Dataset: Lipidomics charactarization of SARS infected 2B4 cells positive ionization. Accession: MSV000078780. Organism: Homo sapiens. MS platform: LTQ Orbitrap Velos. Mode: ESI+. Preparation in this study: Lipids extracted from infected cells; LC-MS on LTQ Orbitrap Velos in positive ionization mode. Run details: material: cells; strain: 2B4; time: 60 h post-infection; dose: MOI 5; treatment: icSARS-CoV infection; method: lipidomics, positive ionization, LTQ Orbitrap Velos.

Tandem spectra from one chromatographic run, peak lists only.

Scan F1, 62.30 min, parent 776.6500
very strong: 184.021, 392.284
strong: 385.258, 591.568
medium: 184.990, 387.272, 390.244, 577.620, 635.605, 758.615

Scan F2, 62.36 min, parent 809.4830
very strong: 435.390
strong: 417.385
medium: 183.977, 339.933, 749.516, 750.516, 792.302

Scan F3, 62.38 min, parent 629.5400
very strong: 341.275
strong: 342.280, 345.244
medium: 267.201, 271.191, 289.196, 343.271, 611.440
weak: 264.301, 612.537

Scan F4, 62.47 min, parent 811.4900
very strong: 435.433, 436.452, 437.428
strong: 184.011, 417.413, 418.433, 419.427, 630.630, 751.550, 794.445

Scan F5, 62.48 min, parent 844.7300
very strong: 184.022
medium: 184.996, 659.626, 703.682, 825.766, 826.753

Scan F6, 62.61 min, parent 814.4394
very strong: 476.374
strong: 183.991, 392.264, 629.572, 796.667
medium: 339.249, 420.292, 423.366, 652.590, 755.531

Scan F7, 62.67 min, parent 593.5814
very strong: 281.251, 337.293
strong: 169.119, 183.123, 197.168, 211.215, 239.189, 297.266, 319.314, 585.138

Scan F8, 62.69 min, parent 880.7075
very strong: 184.033
medium: 739.698, 821.648
weak: 621.624

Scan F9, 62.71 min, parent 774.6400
very strong: 184.003
medium: 385.258, 390.273, 633.616, 731.529
weak: 184.921, 756.589

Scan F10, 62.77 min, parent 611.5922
very strong: 355.037, 356.071, 593.631, 611.593
strong: 357.028
medium: 281.126, 283.206, 307.315, 313.301, 594.689

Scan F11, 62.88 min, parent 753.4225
very strong: 379.356, 392.274, 393.262
strong: 361.286, 362.253, 735.517, 736.394
medium: 364.231, 365.255, 612.617

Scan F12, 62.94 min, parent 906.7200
very strong: 184.001
medium: 282.947, 594.596, 605.666, 646.508, 647.558, 770.622, 847.721, 888.779, 889.805

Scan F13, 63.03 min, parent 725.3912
very strong: 364.242, 365.251
strong: 351.342, 362.276, 666.515, 707.728
medium: 333.339, 361.229, 706.909, 708.441

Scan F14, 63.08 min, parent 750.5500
very strong: 364.233, 390.238
strong: 387.257, 392.256, 732.527
medium: 184.004, 359.240, 361.234, 365.201, 609.527

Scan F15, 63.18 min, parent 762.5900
very strong: 184.015
medium: 185.014, 185.995, 577.551, 621.650

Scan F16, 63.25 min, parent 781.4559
very strong: 407.416
strong: 389.398
medium: 184.022, 339.973, 392.275, 640.610, 721.531, 722.521, 763.811, 764.454

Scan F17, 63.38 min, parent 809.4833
very strong: 435.414
strong: 417.420
medium: 183.995, 339.939, 749.509, 750.535, 792.453
weak: 684.746

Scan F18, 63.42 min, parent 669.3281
very strong: 295.228, 650.678, 651.663, 652.320
medium: 277.300, 311.202, 340.025, 544.608, 545.587

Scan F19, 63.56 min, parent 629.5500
very strong: 341.279
strong: 342.295, 345.240
medium: 267.216, 271.198, 289.207, 343.291
weak: 611.532

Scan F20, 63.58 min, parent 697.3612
very strong: 678.729, 679.712
strong: 323.287, 680.366
medium: 305.306, 340.009

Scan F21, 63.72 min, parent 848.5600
very strong: 474.509, 492.505
strong: 184.010, 491.512
medium: 321.947, 473.509, 549.498, 577.525, 830.723, 831.573

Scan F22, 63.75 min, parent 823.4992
very strong: 449.454
strong: 184.020, 431.465
medium: 339.931, 552.563, 642.671, 682.621, 763.580, 764.694, 806.543

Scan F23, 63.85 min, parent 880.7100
very strong: 863.699
strong: 184.009, 605.592
medium: 197.019, 237.061, 579.583, 581.552, 713.539, 739.749, 821.763

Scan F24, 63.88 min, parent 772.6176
very strong: 184.008
medium: 631.600, 729.483

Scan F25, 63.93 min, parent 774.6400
very strong: 184.016
medium: 385.273, 390.270, 633.600, 731.514
weak: 756.552

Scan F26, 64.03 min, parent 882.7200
very strong: 508.510, 865.570
medium: 183.996, 507.522, 864.945

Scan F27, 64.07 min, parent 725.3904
very strong: 351.313, 364.217, 365.217
strong: 362.239, 666.571, 706.838, 707.751
medium: 333.327, 361.221, 708.454

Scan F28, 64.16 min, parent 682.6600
very strong: 664.681
medium: 264.266, 294.312, 295.316, 312.323, 313.327, 314.330, 369.388, 370.391, 646.673

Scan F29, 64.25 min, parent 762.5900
very strong: 184.015
strong: 184.998, 577.557
medium: 186.012
weak: 378.248, 621.585

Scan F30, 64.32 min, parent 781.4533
very strong: 407.426
strong: 389.390, 764.273
medium: 184.054, 339.999, 392.296, 393.314, 640.678, 721.520, 722.516

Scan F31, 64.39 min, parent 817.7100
very strong: 184.006
medium: 184.912, 495.451, 496.446, 550.504, 632.627, 676.736, 758.602, 799.734, 800.751

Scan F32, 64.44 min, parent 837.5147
very strong: 463.431
strong: 445.425
medium: 339.941, 820.383
weak: 652.513

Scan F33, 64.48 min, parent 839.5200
very strong: 463.460, 465.499
strong: 445.502, 446.457, 447.489, 464.489, 654.585, 779.642, 780.627, 822.493

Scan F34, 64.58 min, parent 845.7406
very strong: 184.032
medium: 546.478, 548.608, 573.551, 574.521, 576.557, 660.666, 827.778, 828.771
weak: 185.093

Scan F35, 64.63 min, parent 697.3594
very strong: 323.298, 680.339
strong: 678.722, 679.694
medium: 305.247, 311.371, 339.987, 573.638, 599.580, 641.565

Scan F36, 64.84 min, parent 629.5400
very strong: 341.280
strong: 342.293
medium: 267.257, 271.194, 289.227, 343.306, 345.263
weak: 611.602

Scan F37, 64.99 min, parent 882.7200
very strong: 865.746
strong: 183.995, 535.482
medium: 561.467, 597.502, 611.524, 622.528, 623.503, 637.545, 823.728

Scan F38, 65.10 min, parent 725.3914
very strong: 351.329, 364.263, 365.253
strong: 362.262, 666.521, 707.634, 708.356
medium: 333.331, 339.978, 361.271

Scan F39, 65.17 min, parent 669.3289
very strong: 295.246, 650.717, 651.678, 652.336
strong: 339.962
medium: 277.267, 544.597, 545.568, 613.541
weak: 283.179

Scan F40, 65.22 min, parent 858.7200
very strong: 184.007
medium: 282.938, 559.523, 577.539, 599.500, 603.563, 673.579, 696.715, 717.705, 841.747

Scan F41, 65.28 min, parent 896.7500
very strong: 550.518, 551.499, 879.776
strong: 549.536
medium: 596.504, 597.498, 599.512, 623.510, 625.542, 651.554

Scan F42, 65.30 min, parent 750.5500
very strong: 364.248, 390.273
strong: 387.284, 392.284, 732.583
medium: 184.008, 359.218, 361.251, 365.217, 609.546

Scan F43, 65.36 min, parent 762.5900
very strong: 184.008
medium: 185.012, 186.004, 577.539
weak: 378.275, 621.659

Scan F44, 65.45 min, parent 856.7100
very strong: 184.003
medium: 523.450, 535.512, 537.515, 583.473, 611.598, 715.665, 839.732
weak: 509.435, 599.633

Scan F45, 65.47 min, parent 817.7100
very strong: 183.996
medium: 184.964, 632.556, 676.677, 758.534, 799.674
weak: 759.594

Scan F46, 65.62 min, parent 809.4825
very strong: 435.413
strong: 183.994, 417.410, 749.545, 750.538
medium: 339.984, 537.484, 538.488, 791.849, 792.535

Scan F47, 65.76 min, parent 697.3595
very strong: 323.296, 680.156
medium: 305.307, 339.999, 573.499, 599.540, 678.784

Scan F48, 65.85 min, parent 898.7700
very strong: 881.758
medium: 550.509, 551.496, 576.517, 577.520, 598.505, 599.493, 625.508, 627.525, 653.565

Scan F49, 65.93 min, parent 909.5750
very strong: 649.529
strong: 564.516, 892.665
medium: 282.955, 535.523, 563.505, 627.593

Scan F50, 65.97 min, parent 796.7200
very strong: 550.507, 551.483
strong: 496.454, 497.448, 522.474, 523.469, 579.532
medium: 495.451, 549.498, 779.700

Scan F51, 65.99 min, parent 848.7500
very strong: 549.493, 576.517, 577.522
strong: 548.490, 575.517, 831.755
medium: 547.491, 603.541, 604.554, 605.538

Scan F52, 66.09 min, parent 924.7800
very strong: 907.759
medium: 576.475, 577.490, 603.495, 605.561, 624.506, 625.514, 651.586, 652.535, 653.528

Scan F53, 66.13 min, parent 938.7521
very strong: 678.638, 921.853
strong: 283.068, 611.586, 920.905
medium: 283.929, 591.595, 656.697, 677.568, 853.915

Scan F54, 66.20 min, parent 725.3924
very strong: 364.232, 365.235
strong: 351.332, 362.255, 666.510, 707.575, 708.359
medium: 333.364, 361.256, 682.378

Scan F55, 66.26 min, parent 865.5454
very strong: 491.496
strong: 473.474
medium: 339.939, 848.404

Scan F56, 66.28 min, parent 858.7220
very strong: 184.019
strong: 841.754
medium: 537.500, 549.477, 559.525, 563.477, 577.570, 585.514, 589.540, 603.587

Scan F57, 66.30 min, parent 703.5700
very strong: 184.029
strong: 364.234
medium: 339.248, 340.335, 365.222, 685.559

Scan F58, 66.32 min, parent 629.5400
very strong: 341.297
strong: 342.296
medium: 271.212, 289.244, 343.300, 345.274
weak: 611.609

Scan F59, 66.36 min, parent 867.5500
very strong: 491.486, 493.524
strong: 473.493, 474.486, 475.506, 492.516, 850.529
medium: 782.670, 808.703, 849.553

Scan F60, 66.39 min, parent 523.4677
very strong: 523.475
strong: 211.117, 239.165
medium: 123.029
weak: 109.060, 137.055, 193.139, 221.142, 237.171, 286.165

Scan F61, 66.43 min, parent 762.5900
very strong: 183.994
medium: 184.989, 185.996, 577.511

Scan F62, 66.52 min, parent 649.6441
very strong: 239.286, 297.235, 337.336, 375.460, 393.379
strong: 169.097, 183.138, 197.131, 211.169, 631.633

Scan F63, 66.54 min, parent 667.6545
very strong: 649.616
strong: 543.499, 544.557, 611.455
medium: 283.051, 284.284, 309.268, 610.640, 650.482, 658.956

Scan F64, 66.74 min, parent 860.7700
very strong: 561.517, 575.545, 589.537
strong: 843.771
medium: 184.029, 603.563
weak: 547.513, 562.174, 563.532, 590.168

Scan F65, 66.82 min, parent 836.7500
very strong: 536.514, 537.520, 550.522, 551.536, 563.524, 564.534, 565.536, 591.557, 819.778
strong: 651.572

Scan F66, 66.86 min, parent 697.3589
very strong: 323.286, 680.235
medium: 305.275, 311.324, 339.946, 387.332, 573.516, 599.611, 678.826

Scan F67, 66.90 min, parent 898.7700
very strong: 881.794
strong: 552.548, 553.531, 599.526
medium: 549.528, 551.553, 575.541, 625.564, 627.559, 653.590

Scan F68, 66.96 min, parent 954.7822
very strong: 609.536, 672.617, 697.542, 937.821
strong: 626.619, 671.613
medium: 625.544, 673.629, 936.913
weak: 630.694

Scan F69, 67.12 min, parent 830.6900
very strong: 184.022
strong: 689.686
medium: 668.694, 771.513, 812.819, 813.724
weak: 573.532, 574.544

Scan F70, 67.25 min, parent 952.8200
very strong: 935.817
strong: 652.561, 653.557
medium: 603.576, 604.560, 605.546, 651.579, 917.777

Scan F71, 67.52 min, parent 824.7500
very strong: 524.519, 525.497, 550.525, 551.519, 578.556, 579.535
strong: 523.532, 549.543, 807.776
medium: 577.565

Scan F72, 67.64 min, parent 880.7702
very strong: 535.519, 880.780
strong: 597.509, 598.506, 863.764
medium: 599.510, 609.535, 623.508, 625.549, 626.536

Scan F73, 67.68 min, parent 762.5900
very strong: 184.019
strong: 185.008
medium: 186.119, 577.564
weak: 378.329

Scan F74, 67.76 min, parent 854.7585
very strong: 509.507
strong: 571.499, 597.499, 599.524, 837.753
medium: 572.486, 598.506, 600.505, 609.541, 625.519

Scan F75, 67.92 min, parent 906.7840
very strong: 184.072
medium: 601.517, 602.517, 623.497, 624.501, 626.505, 628.537, 650.522
weak: 95.085, 604.539

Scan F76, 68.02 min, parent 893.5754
very strong: 519.522
strong: 501.534, 611.507
medium: 339.951, 625.523, 876.663
weak: 636.652, 762.706, 875.784

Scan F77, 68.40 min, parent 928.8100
very strong: 911.821
medium: 577.543, 578.554, 579.547, 627.549, 628.554, 629.556, 654.580, 655.585, 893.805

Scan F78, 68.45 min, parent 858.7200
very strong: 184.000, 841.791
medium: 510.499, 511.497, 561.547, 587.638, 601.528, 602.579, 613.561, 840.855

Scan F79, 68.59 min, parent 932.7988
very strong: 184.073, 286.988, 650.528, 676.529
strong: 103.124, 142.155, 152.193, 161.179, 628.541, 747.727

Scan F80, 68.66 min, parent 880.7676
very strong: 623.531
strong: 599.499
medium: 240.224, 579.634, 580.567, 595.500, 625.539, 821.698, 863.777
weak: 581.620

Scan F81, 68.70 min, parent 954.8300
very strong: 937.854
medium: 605.576, 606.589, 607.576, 652.601, 653.598, 654.597, 655.594
weak: 627.550, 681.616

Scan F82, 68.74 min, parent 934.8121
very strong: 589.537, 917.807, 934.804
strong: 651.610
medium: 635.603, 649.525, 650.505, 652.581, 674.597, 675.558

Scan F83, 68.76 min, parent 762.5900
very strong: 183.999
strong: 184.995
medium: 185.998, 577.517

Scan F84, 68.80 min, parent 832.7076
very strong: 183.990
medium: 535.482, 561.512, 587.572, 706.611, 815.861
weak: 691.797

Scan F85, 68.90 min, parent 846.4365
very strong: 184.027, 547.450, 575.563
strong: 549.496, 573.538, 577.584, 601.555, 661.719, 828.781, 829.878

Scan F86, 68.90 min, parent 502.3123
very strong: 415.160, 485.346
strong: 361.352
medium: 421.428, 431.368, 484.457, 496.010
weak: 383.232, 397.456, 415.941

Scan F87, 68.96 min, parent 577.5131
very strong: 577.511
strong: 265.200
medium: 239.165, 247.176, 313.230, 321.233, 503.481
weak: 135.011, 149.050, 151.063

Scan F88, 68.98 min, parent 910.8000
very strong: 626.598, 650.580, 654.572
strong: 313.264, 564.580, 579.600, 580.630, 628.582, 892.776, 893.871

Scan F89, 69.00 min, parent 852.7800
very strong: 578.558, 579.513
strong: 552.544, 553.519, 577.581
medium: 551.554, 606.565, 607.563, 834.785, 835.797

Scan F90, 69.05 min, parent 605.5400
very strong: 265.204
strong: 266.210, 267.215
medium: 247.178, 248.186, 321.247, 340.268, 341.270, 530.510, 531.530

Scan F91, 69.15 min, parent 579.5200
very strong: 239.203, 265.220, 266.232
strong: 240.198, 267.250
medium: 241.226, 247.205, 248.203, 314.265, 322.275

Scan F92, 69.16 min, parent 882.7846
very strong: 184.072, 578.518, 600.500
strong: 599.501, 604.529, 626.520
medium: 118.960, 139.862, 535.463, 577.502

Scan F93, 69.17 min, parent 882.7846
very strong: 537.556, 882.791
strong: 599.527, 600.515, 625.539, 865.806
medium: 609.548, 626.532
weak: 597.483, 623.528

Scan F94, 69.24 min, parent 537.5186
very strong: 281.239, 520.081
strong: 155.156, 225.186, 297.258
medium: 141.073, 239.237, 263.283, 504.176, 521.205

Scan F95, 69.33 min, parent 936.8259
very strong: 919.846
strong: 589.538
medium: 591.568, 637.643, 651.618, 652.547, 653.666, 654.572, 676.609, 918.843

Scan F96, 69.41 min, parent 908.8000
very strong: 908.805
medium: 563.558, 623.484, 624.533, 625.531, 626.558, 649.604, 652.563, 891.734
weak: 628.589

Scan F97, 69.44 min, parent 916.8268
very strong: 617.582, 916.832
strong: 603.572, 899.848
medium: 589.560, 631.607

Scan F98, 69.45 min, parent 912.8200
very strong: 628.542, 894.812, 895.821
strong: 627.568, 630.599, 652.589, 912.815
medium: 606.543, 629.595, 656.647

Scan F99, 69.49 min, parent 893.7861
very strong: 563.563
strong: 611.565, 651.569
medium: 313.220, 593.552, 594.567, 637.588, 653.567, 875.816
weak: 876.835

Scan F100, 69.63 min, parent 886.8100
very strong: 869.800
strong: 538.547
medium: 537.529, 539.522, 612.549, 613.555, 627.500, 868.739
weak: 626.625, 629.621
